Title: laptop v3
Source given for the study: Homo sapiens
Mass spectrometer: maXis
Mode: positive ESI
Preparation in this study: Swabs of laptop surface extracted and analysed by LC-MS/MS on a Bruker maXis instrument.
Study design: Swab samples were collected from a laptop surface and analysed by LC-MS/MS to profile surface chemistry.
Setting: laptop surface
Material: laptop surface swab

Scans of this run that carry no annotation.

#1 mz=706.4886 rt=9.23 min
    mz[706.485]=999
    mz[226.950]=995
    mz[703.502]=283
    mz[704.506]=251
    mz[430.917]=243
    mz[704.975]=180
    mz[265.961]=176
    mz[158.962]=148
    mz[702.501]=146
    mz[269.246]=142

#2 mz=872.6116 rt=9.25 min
    mz[872.613]=999
    mz[226.952]=307
    mz[362.928]=288
    mz[870.607]=213
    mz[469.924]=176
    mz[430.918]=165
    mz[265.961]=154
    mz[869.653]=154
    mz[598.890]=102
    mz[870.256]=96

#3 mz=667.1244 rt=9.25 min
    mz[667.127]=999
    mz[226.952]=464
    mz[665.451]=316
    mz[158.962]=299
    mz[664.449]=293
    mz[665.529]=291
    mz[665.460]=178
    mz[265.966]=161
    mz[664.518]=155
    mz[643.450]=132

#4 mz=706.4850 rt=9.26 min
    mz[706.479]=999
    mz[226.953]=785
    mz[294.939]=297
    mz[362.932]=281
    mz[703.510]=186
    mz[686.218]=139
    mz[248.166]=137
    mz[703.554]=133
    mz[704.504]=133
    mz[365.142]=131

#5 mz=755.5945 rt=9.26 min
    mz[755.593]=999
    mz[753.566]=383
    mz[265.962]=331
    mz[751.536]=312
    mz[226.950]=285
    mz[751.587]=272
    mz[158.963]=247
    mz[687.483]=244
    mz[711.378]=229
    mz[736.497]=229

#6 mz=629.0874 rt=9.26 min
    mz[629.095]=999
    mz[317.171]=732
    mz[627.493]=318
    mz[626.505]=296
    mz[625.496]=284
    mz[627.452]=270
    mz[318.182]=242
    mz[226.956]=219
    mz[609.585]=189
    mz[624.429]=177

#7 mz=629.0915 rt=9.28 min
    mz[629.094]=999
    mz[626.502]=597
    mz[625.501]=501
    mz[317.169]=415
    mz[226.956]=284
    mz[627.470]=278
    mz[627.496]=256
    mz[609.635]=211
    mz[318.174]=207
    mz[625.629]=207

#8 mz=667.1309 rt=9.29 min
    mz[667.129]=999
    mz[226.955]=426
    mz[665.470]=338
    mz[665.519]=214
    mz[362.921]=206
    mz[649.667]=175
    mz[664.526]=165
    mz[311.294]=139
    mz[348.008]=124
    mz[430.906]=118

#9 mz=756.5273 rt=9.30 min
    mz[756.530]=999
    mz[226.952]=141
    mz[754.509]=107
    mz[754.161]=99
    mz[754.638]=69
    mz[362.931]=62
    mz[753.522]=61
    mz[731.024]=60
    mz[485.283]=59
    mz[753.579]=58

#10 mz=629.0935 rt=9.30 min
    mz[629.096]=999
    mz[226.951]=237
    mz[627.470]=237
    mz[625.506]=210
    mz[627.448]=161
    mz[158.963]=155
    mz[626.519]=142
    mz[317.172]=140
    mz[580.014]=124
    mz[441.820]=119

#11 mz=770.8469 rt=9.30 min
    mz[226.953]=999
    mz[430.913]=583
    mz[362.928]=331
    mz[751.172]=292
    mz[769.150]=247
    mz[226.990]=230
    mz[767.629]=228
    mz[158.967]=220
    mz[767.575]=208
    mz[265.968]=195

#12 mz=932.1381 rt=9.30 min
    mz[932.145]=999
    mz[929.672]=655
    mz[226.951]=578
    mz[265.958]=281
    mz[928.642]=244
    mz[430.908]=220
    mz[362.932]=207
    mz[487.327]=207
    mz[795.217]=194
    mz[866.661]=190

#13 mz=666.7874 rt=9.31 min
    mz[666.790]=999
    mz[362.927]=293
    mz[226.949]=259
    mz[311.298]=227
    mz[663.492]=203
    mz[664.441]=193
    mz[664.506]=180
    mz[158.969]=171
    mz[283.256]=163
    mz[665.206]=152

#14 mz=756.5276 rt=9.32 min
    mz[756.528]=999
    mz[754.835]=74
    mz[754.488]=71
    mz[265.967]=50
    mz[736.829]=48
    mz[736.483]=48
    mz[737.173]=45
    mz[401.950]=42
    mz[753.489]=39
    mz[365.136]=37

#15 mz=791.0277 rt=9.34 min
    mz[756.522]=999
    mz[757.027]=729
    mz[226.953]=564
    mz[787.581]=519
    mz[757.529]=433
    mz[788.555]=341
    mz[768.823]=272
    mz[769.490]=223
    mz[787.522]=218
    mz[758.011]=190

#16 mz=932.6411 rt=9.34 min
    mz[932.651]=999
    mz[158.965]=768
    mz[226.948]=559
    mz[647.419]=462
    mz[265.963]=453
    mz[929.669]=426
    mz[930.662]=413
    mz[906.935]=360
    mz[907.921]=293
    mz[785.907]=289

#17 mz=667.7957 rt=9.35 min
    mz[667.788]=999
    mz[226.950]=663
    mz[665.509]=478
    mz[265.963]=332
    mz[312.301]=285
    mz[158.965]=282
    mz[429.291]=278
    mz[664.442]=278
    mz[664.534]=274
    mz[643.768]=247

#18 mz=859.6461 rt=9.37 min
    mz[859.647]=999
    mz[792.601]=782
    mz[794.606]=263
    mz[857.636]=254
    mz[226.950]=244
    mz[793.595]=219
    mz[265.957]=188
    mz[857.670]=167
    mz[362.930]=156
    mz[856.625]=144

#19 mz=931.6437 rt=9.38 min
    mz[931.654]=999
    mz[792.590]=670
    mz[929.657]=380
    mz[362.922]=338
    mz[793.599]=320
    mz[928.693]=296
    mz[928.633]=246
    mz[794.594]=202
    mz[927.673]=193
    mz[863.935]=187

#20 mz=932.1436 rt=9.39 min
    mz[932.146]=999
    mz[793.601]=516
    mz[792.602]=344
    mz[929.680]=312
    mz[226.951]=195
    mz[928.621]=179
    mz[430.909]=147
    mz[928.777]=143
    mz[927.699]=135
    mz[265.967]=130

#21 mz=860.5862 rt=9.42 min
    mz[792.593]=999
    mz[226.956]=379
    mz[793.594]=348
    mz[858.659]=191
    mz[857.651]=153
    mz[757.033]=136
    mz[794.614]=120
    mz[265.959]=113
    mz[858.728]=111
    mz[858.606]=107

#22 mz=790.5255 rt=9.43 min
    mz[756.527]=999
    mz[757.028]=766
    mz[757.533]=414
    mz[226.951]=347
    mz[787.862]=203
    mz[758.041]=166
    mz[265.962]=127
    mz[430.916]=123
    mz[789.015]=120
    mz[776.270]=109

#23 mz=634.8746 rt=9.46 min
    mz[226.950]=999
    mz[158.963]=386
    mz[631.518]=158
    mz[133.883]=135
    mz[365.149]=131
    mz[633.068]=118
    mz[197.972]=114
    mz[627.289]=108
    mz[319.293]=106
    mz[590.742]=106

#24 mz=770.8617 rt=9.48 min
    mz[226.952]=999
    mz[362.927]=743
    mz[430.912]=605
    mz[498.896]=251
    mz[294.938]=231
    mz[262.255]=165
    mz[265.965]=161
    mz[158.962]=158
    mz[566.887]=132
    mz[500.374]=117

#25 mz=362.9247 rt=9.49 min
    mz[158.962]=999
    mz[129.984]=268
    mz[361.231]=268
    mz[361.287]=215
    mz[90.977]=210
    mz[226.951]=206
    mz[361.147]=206
    mz[332.300]=201
    mz[316.304]=196
    mz[361.187]=196

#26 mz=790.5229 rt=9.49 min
    mz[757.030]=999
    mz[756.531]=768
    mz[757.532]=577
    mz[226.950]=374
    mz[758.032]=225
    mz[770.175]=204
    mz[788.167]=190
    mz[430.911]=174
    mz[107.969]=166
    mz[787.568]=144

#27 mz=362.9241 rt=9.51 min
    mz[158.963]=999
    mz[226.948]=370
    mz[243.100]=207
    mz[275.156]=113
    mz[221.178]=111
    mz[120.055]=105
    mz[361.224]=101
    mz[226.989]=97
    mz[227.954]=97
    mz[263.170]=93

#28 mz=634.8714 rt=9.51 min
    mz[226.950]=999
    mz[158.963]=606
    mz[227.955]=211
    mz[362.927]=154
    mz[51.005]=149
    mz[233.081]=133
    mz[191.776]=128
    mz[589.742]=125
    mz[347.237]=123
    mz[95.937]=118

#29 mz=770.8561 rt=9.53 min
    mz[226.951]=999
    mz[158.964]=899
    mz[362.929]=260
    mz[262.253]=249
    mz[294.942]=214
    mz[469.283]=155
    mz[485.293]=133
    mz[486.276]=133
    mz[430.912]=128
    mz[487.312]=128

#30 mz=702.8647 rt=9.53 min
    mz[226.952]=999
    mz[158.965]=719
    mz[265.966]=195
    mz[362.928]=167
    mz[227.954]=139
    mz[430.909]=127
    mz[159.968]=107
    mz[419.232]=102
    mz[335.200]=100
    mz[454.882]=98

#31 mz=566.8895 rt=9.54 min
    mz[226.951]=999
    mz[158.965]=678
    mz[536.361]=114
    mz[90.996]=110
    mz[90.975]=102
    mz[499.387]=98
    mz[121.067]=97
    mz[362.918]=95
    mz[564.704]=93
    mz[217.960]=89

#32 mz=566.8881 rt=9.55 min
    mz[226.954]=999
    mz[158.964]=887
    mz[282.278]=142
    mz[82.023]=140
    mz[505.326]=122
    mz[279.182]=117
    mz[159.003]=115
    mz[90.984]=112
    mz[565.388]=105
    mz[281.289]=102

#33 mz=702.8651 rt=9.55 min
    mz[226.952]=999
    mz[158.964]=565
    mz[362.928]=287
    mz[294.946]=121
    mz[499.229]=107
    mz[189.111]=87
    mz[686.718]=74
    mz[252.888]=73
    mz[666.930]=71
    mz[210.960]=70

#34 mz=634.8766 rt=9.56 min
    mz[226.952]=999
    mz[158.964]=663
    mz[362.925]=160
    mz[76.023]=92
    mz[115.979]=86
    mz[91.053]=80
    mz[230.940]=80
    mz[271.913]=80
    mz[431.924]=80
    mz[584.409]=80

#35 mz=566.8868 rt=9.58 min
    mz[226.950]=999
    mz[158.964]=871
    mz[227.953]=155
    mz[202.174]=141
    mz[252.913]=141
    mz[230.943]=138
    mz[159.904]=136
    mz[156.881]=129
    mz[161.024]=129
    mz[366.895]=126

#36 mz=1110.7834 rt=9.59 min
    mz[226.950]=999
    mz[430.912]=722
    mz[770.848]=536
    mz[566.889]=522
    mz[498.894]=466
    mz[362.924]=443
    mz[838.832]=333
    mz[634.871]=330
    mz[702.867]=285
    mz[906.836]=251

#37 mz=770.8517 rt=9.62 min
    mz[226.951]=999
    mz[158.964]=328
    mz[362.926]=141
    mz[430.911]=108
    mz[90.976]=49
    mz[294.938]=44
    mz[566.896]=37
    mz[227.954]=36
    mz[198.975]=26
    mz[498.894]=26

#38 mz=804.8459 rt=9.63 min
    mz[226.951]=999
    mz[430.915]=476
    mz[362.924]=349
    mz[498.896]=244
    mz[158.965]=217
    mz[566.892]=194
    mz[634.873]=139
    mz[294.938]=106
    mz[702.865]=100
    mz[265.960]=95

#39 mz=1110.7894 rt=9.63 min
    mz[226.952]=999
    mz[430.913]=643
    mz[702.858]=434
    mz[498.903]=385
    mz[838.835]=360
    mz[362.926]=314
    mz[906.831]=313
    mz[566.893]=301
    mz[974.813]=269
    mz[634.876]=209

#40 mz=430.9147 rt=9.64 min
    mz[158.964]=999
    mz[226.950]=510
    mz[90.978]=176
    mz[226.992]=136
    mz[227.942]=131
    mz[115.077]=118
    mz[365.145]=107
    mz[294.935]=102
    mz[108.926]=96
    mz[311.292]=96

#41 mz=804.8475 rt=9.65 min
    mz[226.951]=999
    mz[362.927]=588
    mz[430.911]=570
    mz[498.905]=251
    mz[158.963]=206
    mz[702.863]=163
    mz[566.887]=154
    mz[770.851]=144
    mz[294.943]=123
    mz[634.884]=118

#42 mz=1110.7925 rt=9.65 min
    mz[226.951]=999
    mz[566.883]=901
    mz[838.840]=842
    mz[702.861]=739
    mz[430.912]=720
    mz[362.928]=704
    mz[498.901]=696
    mz[158.963]=601
    mz[634.871]=571
    mz[770.848]=363

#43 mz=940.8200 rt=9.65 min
    mz[226.951]=999
    mz[362.924]=324
    mz[158.966]=293
    mz[430.912]=244
    mz[634.879]=223
    mz[498.893]=149
    mz[702.856]=126
    mz[770.847]=124
    mz[500.896]=113
    mz[906.828]=109

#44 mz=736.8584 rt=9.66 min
    mz[226.952]=999
    mz[430.910]=441
    mz[362.925]=320
    mz[158.966]=240
    mz[566.887]=131
    mz[498.906]=127
    mz[634.884]=119
    mz[702.962]=103
    mz[228.961]=100
    mz[401.947]=87

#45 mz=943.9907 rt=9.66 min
    mz[226.951]=999
    mz[158.966]=381
    mz[943.987]=232
    mz[362.929]=197
    mz[430.910]=179
    mz[286.989]=172
    mz[634.860]=117
    mz[566.880]=115
    mz[442.866]=108
    mz[139.140]=106

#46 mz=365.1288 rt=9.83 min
    mz[363.211]=999
    mz[111.985]=919
    mz[243.114]=799
    mz[282.036]=759
    mz[292.348]=746
    mz[272.940]=719
    mz[286.347]=679
    mz[204.883]=666
    mz[336.891]=639
    mz[105.028]=626

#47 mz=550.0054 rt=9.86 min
    mz[115.959]=999
    mz[526.993]=710
    mz[527.993]=257
    mz[545.970]=213
    mz[527.494]=181
    mz[210.019]=167
    mz[403.849]=167
    mz[452.979]=162
    mz[133.968]=151
    mz[184.947]=149

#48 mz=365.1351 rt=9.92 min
    mz[365.135]=999
    mz[243.101]=134
    mz[127.093]=108
    mz[301.149]=103
    mz[216.931]=101
    mz[283.852]=101
    mz[270.325]=97
    mz[286.082]=95
    mz[298.332]=95
    mz[348.312]=95

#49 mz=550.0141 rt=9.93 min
    mz[115.959]=999
    mz[527.495]=451
    mz[113.960]=344
    mz[517.983]=216
    mz[527.980]=211
    mz[207.970]=177
    mz[509.981]=175
    mz[509.481]=156
    mz[526.993]=154
    mz[417.104]=151

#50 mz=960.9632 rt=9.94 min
    mz[960.964]=999
    mz[957.989]=429
    mz[127.042]=341
    mz[772.313]=306
    mz[861.696]=306
    mz[803.035]=300
    mz[881.522]=300
    mz[461.334]=294
    mz[922.008]=282
    mz[261.119]=270
